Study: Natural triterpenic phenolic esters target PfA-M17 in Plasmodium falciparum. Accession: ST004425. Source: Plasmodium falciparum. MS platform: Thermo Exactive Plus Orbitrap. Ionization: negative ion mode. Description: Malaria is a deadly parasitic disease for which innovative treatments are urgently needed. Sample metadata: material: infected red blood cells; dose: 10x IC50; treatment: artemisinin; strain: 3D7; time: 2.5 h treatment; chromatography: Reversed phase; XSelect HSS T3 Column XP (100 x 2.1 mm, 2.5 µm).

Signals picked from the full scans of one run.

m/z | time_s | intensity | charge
447.033 | 53 | 2.6e6 | 1
529.035 | 54 | 7.8e5 | 1
143.020 | 54 | 7.7e5 | -
611.038 | 54 | 3.7e5 | 1
174.956 | 55 | 3.7e5 | -
169.047 | 56 | 7.9e5 | -
116.928 | 56 | 5.9e5 | -
463.006 | 56 | 5.5e5 | 1
119.034 | 56 | 3.8e5 | -
381.003 | 56 | 3.9e5 | -
223.013 | 59 | 4.1e5 | -
158.988 | 60 | 6.2e5 | -
141.013 | 60 | 1.2e6 | -
116.928 | 63 | 4.2e5 | -
141.029 | 64 | 4.2e5 | -
141.013 | 65 | 1.9e6 | -
305.012 | 65 | 3.7e5 | -
141.004 | 66 | 7.8e5 | 1
157.993 | 66 | 7.1e5 | -
141.026 | 67 | 4.5e5 | -
158.988 | 67 | 1.3e6 | 1
140.969 | 68 | 5.2e5 | -
141.033 | 68 | 3.8e5 | -
143.020 | 68 | 3.1e6 | -
141.004 | 68 | 6.3e5 | -
772.010 | 68 | 5.5e5 | 1
140.998 | 68 | 4.3e5 | -
723.022 | 69 | 4.7e5 | 1
223.013 | 70 | 8.1e5 | -
764.023 | 70 | 5.3e5 | 1
140.778 | 70 | 4.6e5 | -
715.035 | 71 | 3.6e6 | 1
169.047 | 71 | 1.1e6 | -
731.009 | 71 | 3.6e6 | 1
154.061 | 71 | 2.3e6 | -
336.969 | 71 | 1.8e6 | -
746.983 | 71 | 1.4e6 | 1
797.037 | 71 | 1.1e6 | -
102.055 | 71 | 5.0e5 | -
582.977 | 72 | 2.8e6 | -
418.972 | 72 | 2.4e6 | 1
500.975 | 72 | 2.2e6 | 1
664.980 | 72 | 2.1e6 | 1
173.103 | 72 | 1.0e6 | -
598.951 | 72 | 4.3e5 | 1
680.953 | 72 | 4.1e5 | 1
254.966 | 72 | 3.7e5 | -
102.055 | 74 | 2.7e6 | 1
430.066 | 74 | 7.4e5 | 1
512.069 | 74 | 4.5e5 | 1
236.064 | 74 | 2.7e6 | 1
266.061 | 74 | 1.7e6 | 1
173.103 | 74 | 1.6e6 | 1
348.063 | 74 | 1.3e6 | 1
318.067 | 74 | 6.9e5 | 1
263.096 | 75 | 8.2e5 | 1
255.106 | 75 | 7.2e5 | -
201.024 | 75 | 8.8e5 | 1
131.045 | 76 | 2.6e6 | -
217.002 | 76 | 7.1e5 | 1
275.067 | 76 | 5.8e5 | 1
193.064 | 76 | 2.4e6 | 1
238.030 | 76 | 1.0e6 | 1
295.051 | 76 | 7.9e5 | -
268.040 | 76 | 7.8e5 | -
320.032 | 76 | 7.6e5 | -
350.043 | 76 | 4.1e5 | -
213.048 | 77 | 3.4e6 | 1
228.059 | 77 | 7.1e5 | -
252.045 | 77 | 5.4e5 | -
321.079 | 77 | 4.7e5 | 1
171.038 | 77 | 4.1e5 | -
156.027 | 78 | 4.1e6 | 1
88.040 | 78 | 3.3e6 | 1
227.064 | 78 | 3.0e6 | 1
170.042 | 78 | 3.0e6 | 1
272.085 | 78 | 1.4e6 | -
242.074 | 78 | 1.2e6 | -
299.096 | 78 | 1.1e6 | -
258.069 | 78 | 1.1e6 | 1
155.001 | 78 | 1.0e6 | -
201.048 | 78 | 9.1e5 | -
215.064 | 78 | 7.5e5 | -
231.059 | 78 | 7.3e5 | -
309.066 | 78 | 6.6e5 | -
185.053 | 78 | 5.7e5 | -
285.080 | 78 | 5.2e5 | -
319.093 | 78 | 3.8e6 | 1
268.102 | 78 | 3.0e6 | 1
311.108 | 78 | 2.4e6 | 1
113.035 | 78 | 2.3e6 | 1
254.087 | 78 | 2.0e6 | 1
130.050 | 78 | 1.6e6 | 1
364.114 | 78 | 1.2e6 | 1
391.125 | 78 | 1.2e6 | -
313.111 | 78 | 8.7e5 | 1
348.119 | 78 | 8.2e5 | -
277.114 | 78 | 7.5e5 | -
334.104 | 78 | 6.6e5 | -
256.090 | 78 | 6.4e5 | -
114.019 | 78 | 5.7e5 | -
199.069 | 78 | 4.5e5 | -
217.118 | 78 | 4.4e5 | 1
174.956 | 78 | 3.9e5 | -
200.053 | 78 | 3.9e5 | -
118.050 | 79 | 2.5e6 | 1
405.140 | 79 | 1.9e6 | 1
298.113 | 79 | 1.8e6 | 1
127.051 | 79 | 1.4e6 | 1
214.048 | 79 | 8.5e5 | 1
89.024 | 79 | 7.9e5 | -
128.035 | 79 | 6.4e5 | -
291.129 | 79 | 6.3e5 | 1
113.024 | 79 | 4.8e5 | -
415.181 | 79 | 4.8e5 | 1
124.007 | 79 | 4.0e5 | -
316.115 | 79 | 3.7e5 | 1
497.170 | 79 | 3.8e6 | 1
369.143 | 79 | 3.0e6 | 1
333.078 | 79 | 1.2e6 | 1
101.024 | 80 | 9.1e5 | -
735.267 | 80 | 6.9e5 | 1
130.050 | 80 | 3.3e6 | 1
238.088 | 81 | 1.8e6 | -
146.064 | 81 | 1.2e6 | -
215.032 | 81 | 9.8e5 | -
149.045 | 81 | 5.7e5 | -
713.285 | 82 | 1.7e6 | 1
101.024 | 82 | 1.3e6 | 1
310.113 | 82 | 4.8e5 | 1
238.090 | 82 | 1.3e6 | -
237.085 | 83 | 2.7e6 | -
180.058 | 83 | 2.2e6 | 1
113.024 | 83 | 2.1e6 | -
118.050 | 83 | 1.7e6 | -
237.098 | 83 | 8.6e5 | 1
131.034 | 83 | 8.1e5 | -
477.174 | 83 | 7.5e5 | -
149.045 | 83 | 6.4e5 | 1
89.024 | 83 | 3.7e6 | 1
161.045 | 83 | 3.2e6 | 1
119.034 | 83 | 3.0e6 | 1
143.034 | 83 | 2.0e6 | -
88.040 | 83 | 1.6e6 | -
359.118 | 83 | 1.4e6 | -
101.024 | 83 | 1.3e6 | -
236.991 | 84 | 5.2e5 | 1
140.011 | 84 | 2.8e6 | -
237.095 | 85 | 1.6e6 | -
658.253 | 85 | 1.3e6 | 1
130.061 | 85 | 5.1e5 | -
310.124 | 85 | 4.7e5 | 1
600.218 | 86 | 8.1e5 | 1
114.055 | 86 | 2.9e6 | -
422.141 | 86 | 2.3e6 | 1
119.034 | 86 | 2.1e6 | -
328.126 | 86 | 6.0e5 | 1
237.065 | 86 | 3.9e5 | 1
378.109 | 87 | 3.6e6 | 1
215.032 | 87 | 1.2e6 | -
116.928 | 87 | 4.1e5 | -
96.969 | 87 | 3.8e5 | -
141.016 | 87 | 3.0e6 | -
320.073 | 87 | 2.6e6 | -
294.118 | 87 | 7.5e5 | 1
561.174 | 87 | 7.1e5 | 1
119.034 | 88 | 1.6e6 | -
603.221 | 88 | 5.3e5 | -
425.144 | 89 | 1.3e6 | 1
113.024 | 89 | 9.2e5 | -
281.029 | 89 | 6.3e5 | -
272.089 | 89 | 5.7e5 | 1
297.120 | 89 | 5.4e5 | 1
323.076 | 90 | 2.3e6 | -
215.032 | 90 | 1.3e6 | -
217.029 | 90 | 4.1e5 | -
180.058 | 90 | 8.8e5 | -
116.928 | 90 | 5.2e5 | -
222.014 | 91 | 4.2e5 | -
141.016 | 91 | 4.1e6 | -
114.055 | 91 | 2.8e6 | -
114.055 | 94 | 1.4e6 | -
415.182 | 94 | 4.6e5 | 1
169.046 | 94 | 4.0e5 | -
324.081 | 97 | 9.6e5 | 1
222.014 | 97 | 8.6e5 | -
296.133 | 99 | 2.1e6 | 1
299.136 | 100 | 1.7e6 | 1
117.074 | 101 | 8.4e5 | 1
255.131 | 101 | 8.0e5 | 1
96.969 | 101 | 6.6e5 | -
198.074 | 101 | 3.2e6 | 1
128.071 | 103 | 1.9e6 | -
271.021 | 103 | 7.0e5 | 1
156.990 | 104 | 1.2e6 | -
211.000 | 104 | 9.1e5 | 1
174.956 | 104 | 5.9e5 | -
223.019 | 106 | 1.4e6 | -
217.002 | 106 | 1.2e6 | -
116.928 | 106 | 7.5e5 | -
210.074 | 106 | 7.7e5 | 1
156.990 | 109 | 1.3e6 | -
96.969 | 109 | 7.5e5 | -
168.066 | 111 | 1.4e6 | 1
96.969 | 112 | 7.7e5 | -
116.928 | 115 | 9.7e5 | -
174.956 | 116 | 6.2e5 | -
223.019 | 117 | 1.7e6 | -
305.022 | 117 | 4.8e5 | -
217.002 | 117 | 1.8e6 | -
155.001 | 117 | 7.8e5 | -
148.043 | 119 | 8.3e5 | -
116.928 | 122 | 1.0e6 | -
230.046 | 124 | 2.5e6 | 1
312.048 | 124 | 3.8e5 | 1
116.928 | 124 | 1.2e6 | -
96.969 | 127 | 7.5e5 | -
149.046 | 127 | 5.8e5 | -
116.928 | 129 | 1.3e6 | -
116.928 | 131 | 1.2e6 | -
96.969 | 132 | 7.7e5 | -
174.956 | 132 | 6.1e5 | -
116.928 | 134 | 1.2e6 | -
174.956 | 134 | 5.9e5 | -
217.002 | 134 | 1.7e6 | -
223.019 | 134 | 1.6e6 | -
96.969 | 135 | 7.9e5 | -
96.969 | 138 | 7.7e5 | -
335.088 | 138 | 6.8e5 | 1
174.956 | 139 | 5.6e5 | -
116.928 | 142 | 1.2e6 | -
96.969 | 142 | 7.4e5 | -
387.116 | 145 | 2.2e6 | 1
96.969 | 145 | 7.6e5 | -
409.097 | 145 | 4.0e5 | 1
96.969 | 148 | 8.2e5 | -
130.087 | 148 | 6.6e5 | -
294.092 | 152 | 4.8e5 | 1
116.928 | 153 | 1.4e6 | -
188.045 | 153 | 4.1e5 | 1
283.162 | 154 | 3.1e6 | 1
226.074 | 154 | 9.1e5 | 1
261.181 | 154 | 7.6e5 | 1
213.093 | 154 | 4.5e5 | -
228.063 | 154 | 4.5e5 | 1
116.928 | 156 | 1.3e6 | -
188.045 | 156 | 4.0e5 | -
87.045 | 161 | 4.0e6 | -
208.911 | 161 | 5.3e5 | -
223.019 | 162 | 8.4e5 | -
155.001 | 162 | 6.7e5 | -
156.990 | 162 | 6.2e5 | -
96.969 | 162 | 7.4e5 | -
174.956 | 163 | 6.8e5 | -
131.090 | 164 | 4.0e6 | -
283.162 | 166 | 2.5e6 | 1
261.181 | 167 | 1.0e6 | 1
226.074 | 167 | 9.6e5 | 1
96.969 | 168 | 7.9e5 | -
131.090 | 169 | 4.0e6 | -
116.928 | 169 | 1.3e6 | -
333.142 | 170 | 9.1e5 | 1
311.160 | 170 | 6.9e5 | -
383.121 | 171 | 7.1e5 | 1
361.139 | 171 | 6.0e5 | 1
276.053 | 171 | 4.6e5 | 1
87.045 | 172 | 3.6e6 | -
262.068 | 172 | 1.4e6 | 1
87.045 | 172 | 3.6e6 | -
223.019 | 174 | 5.4e5 | -
135.030 | 176 | 2.0e6 | -
116.928 | 176 | 1.4e6 | -
96.969 | 176 | 7.9e5 | -
156.990 | 176 | 5.2e5 | -
87.045 | 180 | 4.0e6 | -
293.050 | 180 | 3.7e5 | 1
217.033 | 181 | 1.4e6 | 1
96.969 | 181 | 7.9e5 | -
136.034 | 181 | 7.1e5 | 1
87.045 | 185 | 4.0e6 | -
189.051 | 186 | 1.6e6 | 1
116.928 | 189 | 1.3e6 | -
96.969 | 190 | 7.6e5 | -
335.088 | 191 | 5.5e5 | 1
217.002 | 193 | 2.1e6 | -
155.001 | 193 | 7.5e5 | -
223.019 | 197 | 7.5e5 | -
96.969 | 199 | 8.3e5 | -
223.019 | 199 | 7.9e5 | 1
130.087 | 199 | 4.7e5 | -
217.002 | 200 | 2.1e6 | 1
155.001 | 200 | 7.8e5 | -
201.024 | 200 | 6.0e5 | 1
232.974 | 200 | 4.0e5 | 1
87.045 | 201 | 4.1e6 | -
146.045 | 201 | 1.3e6 | -
96.969 | 202 | 7.6e5 | -
87.045 | 202 | 3.8e6 | -
128.035 | 203 | 6.1e5 | -
208.912 | 204 | 5.2e5 | -
257.878 | 204 | 4.0e5 | -
87.045 | 205 | 4.0e6 | -
373.208 | 205 | 8.7e5 | 1
250.030 | 205 | 4.1e5 | 1
128.035 | 206 | 4.0e6 | -
102.056 | 206 | 5.0e5 | -
160.935 | 206 | 3.8e5 | -
228.048 | 207 | 2.0e6 | 1
168.027 | 207 | 8.7e5 | 1
244.013 | 207 | 3.9e5 | 1
116.928 | 207 | 1.2e6 | -
337.061 | 207 | 5.7e5 | 1
174.956 | 207 | 5.5e5 | -
148.049 | 209 | 2.2e6 | -
102.056 | 209 | 1.1e6 | -
96.969 | 209 | 4.1e5 | -
119.034 | 210 | 4.1e5 | -
87.045 | 212 | 3.5e6 | -
102.056 | 212 | 1.8e6 | 1
116.928 | 212 | 1.3e6 | -
244.021 | 213 | 1.0e6 | -
245.970 | 213 | 6.1e5 | 1
87.045 | 213 | 3.6e6 | -
147.042 | 213 | 7.2e5 | -
316.083 | 215 | 8.6e5 | 1
129.038 | 215 | 7.4e5 | -
87.045 | 216 | 3.9e6 | -
146.058 | 217 | 7.5e5 | -
168.027 | 217 | 4.9e5 | -
146.032 | 218 | 6.0e5 | -
146.058 | 218 | 4.8e5 | -
147.043 | 219 | 4.4e5 | -
96.969 | 219 | 4.1e5 | -
168.027 | 220 | 6.2e5 | -
141.016 | 220 | 2.1e6 | -
141.016 | 222 | 1.8e6 | -
146.033 | 222 | 4.0e5 | -
116.928 | 222 | 1.1e6 | -
87.045 | 224 | 3.5e6 | -
116.928 | 224 | 1.0e6 | -
229.082 | 224 | 7.8e5 | -
87.045 | 224 | 3.4e6 | -
168.027 | 224 | 8.1e5 | -
244.013 | 225 | 4.0e5 | 1
87.045 | 226 | 3.4e6 | -
228.048 | 226 | 2.0e6 | 1
116.928 | 226 | 9.7e5 | -
168.027 | 226 | 8.3e5 | -
217.002 | 227 | 1.2e6 | -
160.935 | 227 | 3.9e5 | -
174.956 | 229 | 5.1e5 | -
141.016 | 229 | 3.4e6 | -
160.935 | 229 | 3.8e5 | -
87.045 | 230 | 3.5e6 | -
229.082 | 230 | 1.5e6 | 1
87.045 | 230 | 3.5e6 | -
116.928 | 230 | 9.1e5 | -
87.045 | 232 | 3.6e6 | -
96.969 | 232 | 5.4e5 | -
116.928 | 234 | 8.7e5 | -
141.016 | 235 | 3.9e6 | -
132.030 | 235 | 8.7e5 | -
217.002 | 237 | 1.9e6 | 1
223.019 | 237 | 5.0e5 | 1
87.045 | 237 | 3.8e6 | 1
96.969 | 237 | 5.8e5 | -
155.001 | 238 | 7.2e5 | 1
137.040 | 240 | 1.6e6 | -
88.040 | 240 | 9.1e5 | -
116.928 | 240 | 8.5e5 | -
87.045 | 241 | 3.6e6 | -
115.003 | 242 | 1.0e6 | -
87.045 | 243 | 3.5e6 | -
88.040 | 243 | 1.9e6 | -
214.032 | 243 | 1.7e6 | 1
114.019 | 243 | 4.6e5 | -
382.172 | 243 | 4.3e5 | 1
88.040 | 244 | 1.9e6 | -
87.045 | 246 | 3.5e6 | 1
116.928 | 246 | 7.9e5 | -
287.048 | 248 | 4.0e6 | 1
87.045 | 248 | 3.4e6 | 1
137.040 | 248 | 3.3e6 | -
88.040 | 248 | 2.8e6 | -
265.066 | 248 | 7.0e5 | 1
114.019 | 248 | 6.5e5 | 1
292.059 | 248 | 5.7e5 | -
146.045 | 248 | 1.3e6 | -
115.003 | 249 | 1.8e6 | 1
230.006 | 251 | 3.7e5 | 1
87.045 | 252 | 3.4e6 | -
137.040 | 252 | 2.5e6 | -
171.040 | 252 | 4.1e5 | -
214.032 | 252 | 1.8e6 | 1
174.956 | 252 | 4.6e5 | -
88.040 | 253 | 2.0e6 | -
114.019 | 253 | 5.1e5 | -
146.045 | 255 | 1.1e6 | -
155.001 | 255 | 5.0e5 | -
214.032 | 255 | 1.8e6 | -
